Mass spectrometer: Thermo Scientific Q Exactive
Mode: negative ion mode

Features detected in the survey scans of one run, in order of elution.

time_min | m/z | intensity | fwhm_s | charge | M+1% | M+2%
6.16 | 174.992 | 9.9e4 | 9 | - | - | -
6.16 | 166.016 | 9.6e4 | 9 | - | - | -
6.16 | 376.906 | 8.3e4 | 4 | - | - | -
6.16 | 182.922 | 8.2e4 | 3 | - | - | -
6.16 | 164.928 | 6.8e4 | 5 | - | - | -
6.16 | 185.118 | 5.7e4 | 9 | - | - | -
6.16 | 206.942 | 5.4e4 | 11 | - | - | -
6.16 | 181.014 | 5.2e4 | 4 | - | - | -
6.16 | 236.918 | 4.6e4 | 2 | - | - | -
6.17 | 116.929 | 1.3e5 | 5 | - | - | -
6.17 | 160.935 | 1.1e5 | 3 | - | - | -
6.17 | 101.981 | 9.4e4 | 2 | - | - | -
6.17 | 360.932 | 6.7e4 | 2 | - | - | -
6.17 | 145.971 | 5.9e4 | 2 | - | - | -
6.18 | 336.971 | 4.7e5 | 3 | 1 | 8 | -
6.18 | 201.025 | 3.8e5 | 14 | - | - | -
6.18 | 119.976 | 2.4e5 | 2 | - | - | -
6.18 | 158.939 | 2.3e5 | 7 | - | - | -
6.18 | 112.923 | 2.0e5 | 2 | - | - | -
6.18 | 159.887 | 1.7e5 | 2 | - | - | -
6.18 | 262.955 | 1.4e5 | 3 | - | - | -
6.18 | 94.965 | 8.3e4 | 7 | - | - | -
6.18 | 196.983 | 7.7e4 | 3 | - | - | -
6.18 | 213.186 | 6.5e4 | 6 | - | - | -
6.19 | 157.087 | 3.5e5 | 13 | - | - | -
6.19 | 108.012 | 2.9e5 | 3 | - | - | -
6.19 | 157.123 | 2.8e5 | 14 | - | - | -
6.19 | 360.989 | 2.7e5 | 3 | - | - | -
6.19 | 278.986 | 2.5e5 | 3 | - | - | -
6.19 | 246.981 | 1.7e5 | 3 | - | - | -
6.19 | 418.974 | 1.5e5 | 3 | - | - | -
6.19 | 88.040 | 1.5e5 | 10 | - | - | -
6.19 | 263.097 | 1.4e5 | 2 | - | - | -
6.19 | 161.045 | 1.3e5 | 16 | - | - | -
6.19 | 151.061 | 1.3e5 | 9 | - | - | -
6.19 | 215.015 | 1.2e5 | 2 | - | - | -
6.19 | 135.045 | 1.0e5 | 2 | - | - | -
6.19 | 156.001 | 8.6e4 | 9 | - | - | -
6.19 | 417.322 | 7.7e4 | 4 | - | - | -
6.19 | 138.988 | 5.7e4 | 2 | - | - | -
